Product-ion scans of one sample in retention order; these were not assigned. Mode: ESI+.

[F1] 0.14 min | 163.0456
mz = 139.9821 | I = 100.0
mz = 84.9598 | I = 59.5
mz = 116.9661 | I = 45.0
mz = 102.9703 | I = 21.0
mz = 140.0297 | I = 17.7
mz = 120.9807 | I = 13.1
mz = 163.0461 | I = 10.7
mz = 80.9453 | I = 8.2
mz = 134.0125 | I = 5.7
mz = 140.9824 | I = 4.7
mz = 135.0077 | I = 4.4
mz = 105.0335 | I = 3.7
mz = 143.9969 | I = 3.3

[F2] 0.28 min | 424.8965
mz = 90.9767 | I = 100.0
mz = 220.9346 | I = 78.0
mz = 288.9222 | I = 30.0
mz = 360.8521 | I = 19.9
mz = 327.2582 | I = 4.5
mz = 173.9056 | I = 4.0
mz = 143.1759 | I = 3.8
mz = 74.9077 | I = 3.6
mz = 59.9275 | I = 3.5

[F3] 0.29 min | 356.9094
mz = 90.9766 | I = 100.0
mz = 220.9346 | I = 80.8
mz = 288.9220 | I = 24.8
mz = 320.8573 | I = 10.9
mz = 258.1774 | I = 6.0
mz = 154.0232 | I = 6.0
mz = 304.1476 | I = 6.0
mz = 102.0266 | I = 5.5
mz = 104.1438 | I = 5.1

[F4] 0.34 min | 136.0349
mz = 122.0192 | I = 100.0
mz = 113.0188 | I = 37.3
mz = 136.0348 | I = 28.9
mz = 84.9597 | I = 12.4
mz = 97.0077 | I = 11.9
mz = 99.0033 | I = 11.4
mz = 91.0544 | I = 5.7
mz = 102.9701 | I = 5.1
mz = 120.9808 | I = 2.1

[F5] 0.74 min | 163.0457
mz = 139.9822 | I = 100.0
mz = 116.9661 | I = 51.2
mz = 84.9598 | I = 46.4
mz = 140.0297 | I = 22.3
mz = 102.9702 | I = 13.0
mz = 163.0462 | I = 10.4
mz = 80.9452 | I = 9.0
mz = 120.9808 | I = 8.6
mz = 140.9823 | I = 5.5
mz = 98.9555 | I = 4.6
mz = 134.0124 | I = 4.6
mz = 105.0333 | I = 3.6
mz = 143.9969 | I = 3.6
mz = 115.9701 | I = 3.2
mz = 135.0077 | I = 2.9

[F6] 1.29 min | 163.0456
mz = 139.9821 | I = 100.0
mz = 84.9598 | I = 54.6
mz = 116.9661 | I = 47.1
mz = 140.0298 | I = 19.8
mz = 102.9702 | I = 18.1
mz = 80.9452 | I = 12.3
mz = 163.0462 | I = 10.8
mz = 120.9807 | I = 10.1
mz = 140.9825 | I = 5.5
mz = 105.0334 | I = 4.8
mz = 143.9966 | I = 4.7
mz = 134.0125 | I = 4.3
mz = 98.9555 | I = 4.0
mz = 135.0078 | I = 3.7

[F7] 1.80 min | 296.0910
mz = 296.0908 | I = 100.0
mz = 250.9398 | I = 17.8
mz = 232.9290 | I = 16.8
mz = 101.8794 | I = 4.8
mz = 60.9685 | I = 4.0

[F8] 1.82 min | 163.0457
mz = 139.9821 | I = 100.0
mz = 84.9598 | I = 48.1
mz = 116.9662 | I = 47.3
mz = 140.0297 | I = 18.7
mz = 102.9703 | I = 15.9
mz = 120.9808 | I = 12.8
mz = 80.9452 | I = 11.1
mz = 163.0458 | I = 9.2
mz = 105.0338 | I = 5.8
mz = 140.9827 | I = 4.8
mz = 98.9556 | I = 4.2
mz = 134.0123 | I = 2.7

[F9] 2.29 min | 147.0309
mz = 124.0150 | I = 100.0
mz = 123.9647 | I = 22.9
mz = 88.9526 | I = 20.4
mz = 97.0076 | I = 17.2
mz = 122.0192 | I = 16.5
mz = 142.0257 | I = 13.0
mz = 84.9599 | I = 12.2
mz = 106.9635 | I = 5.7
mz = 123.0224 | I = 5.5
mz = 86.9558 | I = 4.4
mz = 120.0237 | I = 3.9
mz = 147.0312 | I = 3.6
mz = 118.0355 | I = 3.5
mz = 102.9705 | I = 2.7
mz = 64.9278 | I = 2.7
mz = 106.8703 | I = 2.3
mz = 75.9200 | I = 2.2

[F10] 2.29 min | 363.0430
mz = 353.0592 | I = 100.0
mz = 363.0438 | I = 52.0
mz = 335.0474 | I = 24.6
mz = 208.0389 | I = 21.8
mz = 226.0510 | I = 12.5
mz = 353.0993 | I = 6.1
mz = 317.0383 | I = 5.2
mz = 354.0622 | I = 5.0
mz = 125.8463 | I = 3.4
mz = 344.0524 | I = 3.3
mz = 77.8758 | I = 2.8

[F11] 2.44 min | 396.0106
mz = 345.0002 | I = 100.0
mz = 363.0106 | I = 27.4
mz = 326.9888 | I = 10.7
mz = 346.0050 | I = 7.4
mz = 290.0118 | I = 3.1
mz = 372.9970 | I = 2.6
mz = 272.0030 | I = 2.5

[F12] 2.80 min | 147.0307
mz = 124.0150 | I = 100.0
mz = 123.9647 | I = 32.9
mz = 142.0257 | I = 21.4
mz = 88.9525 | I = 17.6
mz = 97.0077 | I = 14.3
mz = 84.9598 | I = 12.3
mz = 122.0192 | I = 11.1
mz = 123.0227 | I = 6.8
mz = 147.0308 | I = 5.9
mz = 120.9813 | I = 4.0
mz = 130.0082 | I = 3.8
mz = 120.0239 | I = 3.3
mz = 124.9747 | I = 2.9

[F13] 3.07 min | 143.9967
mz = 84.9598 | I = 100.0
mz = 122.0192 | I = 36.1
mz = 102.9703 | I = 33.2
mz = 79.0181 | I = 30.5
mz = 88.0232 | I = 30.2
mz = 120.9809 | I = 23.6
mz = 56.9652 | I = 10.3
mz = 121.9662 | I = 6.7
mz = 120.0236 | I = 6.3
mz = 134.0125 | I = 4.4
mz = 97.0077 | I = 4.0
mz = 70.0129 | I = 3.7
mz = 138.9913 | I = 2.7
mz = 143.9969 | I = 2.4
mz = 116.0019 | I = 2.4

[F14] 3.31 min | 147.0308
mz = 124.0149 | I = 100.0
mz = 123.9643 | I = 52.4
mz = 84.9598 | I = 18.2
mz = 142.0256 | I = 17.3
mz = 122.0192 | I = 14.2
mz = 88.9525 | I = 11.3
mz = 97.0077 | I = 5.5
mz = 64.9276 | I = 5.3
mz = 123.0228 | I = 4.2
mz = 102.9701 | I = 4.2
mz = 83.0128 | I = 3.1
mz = 106.9636 | I = 2.6
mz = 64.9550 | I = 2.3
mz = 87.9443 | I = 2.1

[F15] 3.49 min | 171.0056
mz = 150.0143 | I = 100.0
mz = 122.0192 | I = 56.5
mz = 132.0036 | I = 16.3
mz = 148.9770 | I = 12.7
mz = 99.0033 | I = 12.0
mz = 149.9408 | I = 6.1
mz = 125.9611 | I = 4.4
mz = 130.9665 | I = 4.2

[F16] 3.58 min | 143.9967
mz = 84.9598 | I = 100.0
mz = 79.0180 | I = 54.7
mz = 88.0232 | I = 51.7
mz = 122.0192 | I = 41.5
mz = 102.9702 | I = 34.1
mz = 120.9808 | I = 25.0
mz = 56.9652 | I = 13.6
mz = 121.9661 | I = 11.1
mz = 120.0236 | I = 7.6
mz = 70.0129 | I = 5.7
mz = 97.0077 | I = 5.1
mz = 134.0123 | I = 4.8
mz = 97.0284 | I = 4.4
mz = 138.9913 | I = 4.0
mz = 143.9969 | I = 2.5

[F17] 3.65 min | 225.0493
mz = 162.0073 | I = 100.0
mz = 84.9598 | I = 74.5
mz = 143.9970 | I = 22.6
mz = 180.0178 | I = 15.8
mz = 102.9699 | I = 14.6
mz = 177.9565 | I = 10.5
mz = 155.9744 | I = 9.2
mz = 200.9728 | I = 7.2
mz = 201.9729 | I = 6.9
mz = 120.9803 | I = 6.2
mz = 202.0333 | I = 6.2
mz = 178.9577 | I = 5.6
mz = 113.9631 | I = 5.4
mz = 161.9707 | I = 5.1
mz = 170.0525 | I = 5.0
mz = 95.1052 | I = 4.3
mz = 55.0462 | I = 3.4

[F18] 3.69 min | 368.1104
mz = 368.1105 | I = 100.0
mz = 350.1001 | I = 53.0
mz = 351.1031 | I = 5.2

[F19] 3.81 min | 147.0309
mz = 124.0150 | I = 100.0
mz = 123.9644 | I = 78.5
mz = 84.9596 | I = 20.3
mz = 142.0255 | I = 17.5
mz = 122.0190 | I = 14.2
mz = 88.9527 | I = 12.1
mz = 97.0078 | I = 11.7
mz = 64.9276 | I = 11.4
mz = 102.9704 | I = 4.5
mz = 92.0184 | I = 4.3
mz = 123.0227 | I = 4.0
mz = 143.9962 | I = 3.7
mz = 147.0306 | I = 2.6
mz = 59.9648 | I = 2.6
mz = 105.9539 | I = 2.5
mz = 141.0130 | I = 2.4
mz = 70.8818 | I = 2.2

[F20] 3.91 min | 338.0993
mz = 338.1001 | I = 100.0
mz = 320.0903 | I = 12.7
mz = 70.4021 | I = 2.5
mz = 154.7703 | I = 2.4
mz = 238.9877 | I = 2.4
mz = 63.1479 | I = 2.2
mz = 56.7070 | I = 2.0

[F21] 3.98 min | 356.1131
mz = 356.1122 | I = 100.0
mz = 298.0698 | I = 50.6
mz = 90.9768 | I = 41.5
mz = 220.9354 | I = 15.8
mz = 328.0827 | I = 11.3
mz = 169.9238 | I = 8.6
mz = 93.0018 | I = 6.6
mz = 107.0073 | I = 6.4
mz = 57.9408 | I = 5.6
mz = 52.0650 | I = 5.2

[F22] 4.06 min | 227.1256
mz = 162.0073 | I = 100.0
mz = 84.9598 | I = 73.8
mz = 227.1258 | I = 48.7
mz = 90.9767 | I = 25.4
mz = 143.9968 | I = 21.0
mz = 163.9401 | I = 17.6
mz = 102.9701 | I = 15.7
mz = 181.9511 | I = 15.0
mz = 163.0025 | I = 7.8
mz = 120.9810 | I = 7.1
mz = 146.9616 | I = 6.8
mz = 180.0181 | I = 6.4
mz = 199.0189 | I = 6.0
mz = 128.9503 | I = 4.9
mz = 134.0127 | I = 4.8
mz = 116.0020 | I = 4.8
mz = 97.1008 | I = 3.8
mz = 85.9629 | I = 3.7

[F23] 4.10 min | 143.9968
mz = 84.9598 | I = 100.0
mz = 88.0232 | I = 79.1
mz = 79.0181 | I = 76.1
mz = 122.0192 | I = 41.8
mz = 102.9703 | I = 33.8
mz = 120.9809 | I = 27.4
mz = 56.9653 | I = 18.1
mz = 121.9662 | I = 17.9
mz = 70.0128 | I = 9.0
mz = 120.0236 | I = 6.5
mz = 134.0125 | I = 5.6
mz = 97.0076 | I = 5.1
mz = 97.0285 | I = 4.7
mz = 138.9914 | I = 3.6
mz = 62.9294 | I = 2.9
mz = 143.9969 | I = 2.9
mz = 90.0196 | I = 2.7
mz = 81.0145 | I = 2.6

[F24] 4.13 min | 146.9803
mz = 123.9645 | I = 100.0
mz = 124.0150 | I = 91.2
mz = 142.0251 | I = 20.3
mz = 84.9599 | I = 17.9
mz = 64.9277 | I = 16.9
mz = 122.0195 | I = 13.8
mz = 88.9527 | I = 9.5
mz = 97.0076 | I = 5.3
mz = 146.9807 | I = 5.2
mz = 102.9703 | I = 4.0
mz = 123.0233 | I = 3.1
mz = 64.9553 | I = 3.0
mz = 105.9540 | I = 2.5
mz = 83.0128 | I = 2.1

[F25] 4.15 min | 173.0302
mz = 150.0143 | I = 100.0
mz = 122.0193 | I = 58.5
mz = 132.0036 | I = 15.3
mz = 99.0033 | I = 10.3
mz = 148.9774 | I = 8.9
mz = 149.9407 | I = 5.8
mz = 125.9611 | I = 3.0
mz = 130.9662 | I = 2.7
mz = 97.0077 | I = 2.4

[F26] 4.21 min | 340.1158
mz = 340.1166 | I = 100.0
mz = 296.1249 | I = 51.7
mz = 152.9456 | I = 7.3
mz = 197.1991 | I = 6.9
mz = 80.9479 | I = 6.4
mz = 297.1286 | I = 6.3
mz = 314.1328 | I = 6.2
mz = 324.2138 | I = 5.6
mz = 66.9431 | I = 5.6
mz = 69.0972 | I = 5.3
mz = 53.9937 | I = 5.2

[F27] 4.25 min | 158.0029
mz = 125.0025 | I = 100.0
mz = 97.0076 | I = 37.9
mz = 106.9920 | I = 32.7
mz = 55.9349 | I = 24.8
mz = 128.9506 | I = 23.0
mz = 146.9611 | I = 21.3
mz = 135.9455 | I = 12.7
mz = 56.9653 | I = 11.8
mz = 153.9561 | I = 11.5
mz = 90.9478 | I = 8.5
mz = 125.9610 | I = 6.7
mz = 78.9973 | I = 6.1
mz = 116.0020 | I = 2.9
mz = 72.9375 | I = 2.7
mz = 133.9745 | I = 2.4
mz = 88.9682 | I = 2.1

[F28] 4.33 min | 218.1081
mz = 218.1089 | I = 100.0
mz = 203.0855 | I = 18.8
mz = 176.9719 | I = 12.0
mz = 194.9820 | I = 8.7
mz = 146.9613 | I = 2.3
mz = 128.9509 | I = 2.2
mz = 172.9522 | I = 2.1
mz = 208.0133 | I = 1.6
mz = 89.0645 | I = 1.5
mz = 70.1022 | I = 1.3
mz = 171.9879 | I = 1.2
mz = 204.0907 | I = 1.2
mz = 83.9410 | I = 1.1

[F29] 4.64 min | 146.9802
mz = 123.9643 | I = 100.0
mz = 124.0148 | I = 32.8
mz = 64.9276 | I = 16.2
mz = 142.0250 | I = 7.8
mz = 84.9597 | I = 7.1
mz = 105.9537 | I = 5.0
mz = 122.0193 | I = 4.5
mz = 146.9801 | I = 3.8
mz = 97.0075 | I = 3.4

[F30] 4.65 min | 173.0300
mz = 150.0142 | I = 100.0
mz = 122.0192 | I = 58.1
mz = 132.0036 | I = 15.5
mz = 99.0033 | I = 11.7
mz = 149.9408 | I = 8.9
mz = 148.9768 | I = 7.2
mz = 130.9664 | I = 3.3
mz = 131.9297 | I = 3.2
mz = 90.9032 | I = 3.0
mz = 97.0071 | I = 2.2

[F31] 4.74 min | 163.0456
mz = 140.0297 | I = 100.0
mz = 163.0458 | I = 53.3
mz = 139.9820 | I = 39.3
mz = 84.9598 | I = 37.3
mz = 116.9660 | I = 19.9
mz = 105.0336 | I = 12.1
mz = 102.9703 | I = 11.4
mz = 113.9639 | I = 6.2
mz = 120.9810 | I = 5.8
mz = 138.0340 | I = 5.5
mz = 131.9744 | I = 5.3
mz = 100.0242 | I = 3.7
mz = 80.9452 | I = 3.1
mz = 122.0185 | I = 2.4
mz = 140.9723 | I = 2.3
mz = 72.9374 | I = 2.3

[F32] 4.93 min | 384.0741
mz = 384.0759 | I = 100.0
mz = 346.0970 | I = 13.9
mz = 316.0868 | I = 12.9
mz = 334.0948 | I = 11.0
mz = 328.0866 | I = 11.0
mz = 286.9058 | I = 6.0
mz = 94.0070 | I = 5.5

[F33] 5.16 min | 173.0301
mz = 150.0141 | I = 100.0
mz = 122.0192 | I = 60.9
mz = 132.0034 | I = 14.4
mz = 149.9403 | I = 14.1
mz = 99.0033 | I = 12.3
mz = 148.9769 | I = 6.4
mz = 90.9033 | I = 3.9
mz = 173.0305 | I = 2.9
mz = 97.0075 | I = 2.9

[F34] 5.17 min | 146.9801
mz = 123.9643 | I = 100.0
mz = 124.0148 | I = 23.8
mz = 64.9276 | I = 18.4
mz = 105.9537 | I = 5.8
mz = 142.0252 | I = 4.6
mz = 146.9804 | I = 4.2
mz = 84.9596 | I = 3.5
mz = 121.9659 | I = 3.3
mz = 122.0191 | I = 3.1

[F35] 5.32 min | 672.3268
mz = 268.0965 | I = 100.0
mz = 286.1069 | I = 56.5
mz = 314.1378 | I = 42.6
mz = 269.0998 | I = 8.6
mz = 287.1102 | I = 4.3
mz = 315.1418 | I = 3.5

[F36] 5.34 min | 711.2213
mz = 398.0909 | I = 100.0
mz = 416.1015 | I = 38.5
mz = 316.0851 | I = 12.4
mz = 399.0944 | I = 7.5
mz = 334.0951 | I = 6.5
mz = 370.0589 | I = 6.0
mz = 346.0962 | I = 3.3
mz = 417.1035 | I = 2.9
mz = 388.0705 | I = 2.7
mz = 328.0841 | I = 2.4
mz = 360.0754 | I = 2.3
mz = 711.2239 | I = 2.3
mz = 439.1162 | I = 2.2

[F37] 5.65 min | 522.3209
mz = 286.1432 | I = 100.0
mz = 303.1461 | I = 85.1
mz = 172.1120 | I = 20.2
mz = 304.1475 | I = 7.5
mz = 151.0990 | I = 7.4
mz = 246.1122 | I = 7.0
mz = 275.1507 | I = 6.1
mz = 287.1469 | I = 5.9
mz = 202.1228 | I = 5.8
mz = 70.0848 | I = 5.3
mz = 309.1143 | I = 4.6
mz = 63.9467 | I = 3.9
mz = 102.9381 | I = 3.8

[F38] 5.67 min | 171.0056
mz = 150.0141 | I = 100.0
mz = 122.0191 | I = 63.6
mz = 149.9405 | I = 18.2
mz = 132.0036 | I = 16.2
mz = 99.0032 | I = 12.0
mz = 90.9030 | I = 5.5
mz = 148.9772 | I = 5.1

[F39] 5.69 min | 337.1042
mz = 337.1020 | I = 100.0
mz = 308.0857 | I = 2.4
mz = 109.9927 | I = 0.6

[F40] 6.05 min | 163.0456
mz = 140.0298 | I = 100.0
mz = 163.0460 | I = 47.7
mz = 139.9823 | I = 26.1
mz = 84.9596 | I = 22.0
mz = 105.0333 | I = 20.4
mz = 113.9636 | I = 16.2
mz = 131.9745 | I = 13.5
mz = 116.9661 | I = 12.7
mz = 102.9700 | I = 8.3
mz = 100.0239 | I = 7.7
mz = 72.9375 | I = 4.1
mz = 120.9809 | I = 3.3
mz = 116.0017 | I = 3.0
mz = 122.0197 | I = 2.9
mz = 118.0353 | I = 2.8
mz = 90.9481 | I = 2.4
mz = 50.9152 | I = 2.2

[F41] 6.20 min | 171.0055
mz = 150.0142 | I = 100.0
mz = 122.0192 | I = 54.4
mz = 149.9403 | I = 24.3
mz = 132.0036 | I = 12.2
mz = 99.0032 | I = 8.2
mz = 90.9033 | I = 6.8
mz = 131.9297 | I = 5.5
mz = 148.9773 | I = 4.8

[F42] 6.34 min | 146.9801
mz = 123.9643 | I = 100.0
mz = 124.0147 | I = 17.0
mz = 64.9276 | I = 17.0
mz = 105.9536 | I = 7.1
mz = 146.9798 | I = 5.1
mz = 142.0255 | I = 3.4
mz = 121.9660 | I = 2.8

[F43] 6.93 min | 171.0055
mz = 150.0143 | I = 100.0
mz = 122.0193 | I = 59.7
mz = 149.9404 | I = 50.3
mz = 132.0031 | I = 17.6
mz = 99.0032 | I = 13.0
mz = 90.9032 | I = 12.5
mz = 131.9297 | I = 12.2
mz = 148.9772 | I = 9.4
mz = 155.9752 | I = 3.5
mz = 167.9509 | I = 3.1
mz = 103.9299 | I = 2.4
mz = 95.0786 | I = 2.3
mz = 86.0972 | I = 2.1

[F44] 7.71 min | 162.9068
mz = 105.0334 | I = 100.0
mz = 122.0711 | I = 30.5
mz = 131.9736 | I = 30.3
mz = 140.0300 | I = 27.3
mz = 113.9632 | I = 26.7
mz = 116.9719 | I = 18.4

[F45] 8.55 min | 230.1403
mz = 230.1416 | I = 100.0
mz = 165.9619 | I = 59.6
mz = 121.9728 | I = 50.9
mz = 184.8887 | I = 27.9
mz = 148.0873 | I = 22.9
mz = 118.9490 | I = 21.3
mz = 120.9648 | I = 14.0
mz = 136.9602 | I = 7.2
mz = 152.9570 | I = 6.0
mz = 188.9781 | I = 5.9
mz = 173.8442 | I = 5.1
mz = 69.9941 | I = 4.5

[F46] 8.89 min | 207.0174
mz = 115.9641 | I = 100.0
mz = 133.9746 | I = 54.9
mz = 165.1133 | I = 16.7
mz = 184.0014 | I = 15.0
mz = 156.9906 | I = 11.6
mz = 148.0865 | I = 9.6
mz = 165.9909 | I = 7.4
mz = 166.0976 | I = 5.4
mz = 190.0962 | I = 5.3
mz = 124.0872 | I = 4.9
mz = 116.9717 | I = 3.2
mz = 84.9595 | I = 3.2
mz = 83.0605 | I = 2.5
mz = 116.0527 | I = 2.3

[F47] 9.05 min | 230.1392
mz = 230.1410 | I = 100.0
mz = 184.8890 | I = 48.9
mz = 121.9726 | I = 40.5
mz = 165.9622 | I = 36.0
mz = 148.0864 | I = 18.5
mz = 183.9735 | I = 7.7
mz = 136.9599 | I = 7.6
mz = 120.9650 | I = 6.9
mz = 118.9494 | I = 5.2
mz = 119.9575 | I = 4.9
mz = 189.1146 | I = 4.4
mz = 143.9809 | I = 4.2
mz = 144.9890 | I = 4.1
mz = 149.0699 | I = 3.9
mz = 205.9367 | I = 3.5
mz = 119.9748 | I = 3.4
mz = 131.9886 | I = 2.8
mz = 52.0036 | I = 2.7

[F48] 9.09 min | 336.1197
mz = 336.1201 | I = 100.0
mz = 80.9479 | I = 15.2
mz = 90.9767 | I = 10.4
mz = 200.8636 | I = 9.4
mz = 74.0903 | I = 5.8

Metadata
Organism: Rattus norvegicus
Acquired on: maXis
Method: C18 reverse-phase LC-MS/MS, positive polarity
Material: feces
Study: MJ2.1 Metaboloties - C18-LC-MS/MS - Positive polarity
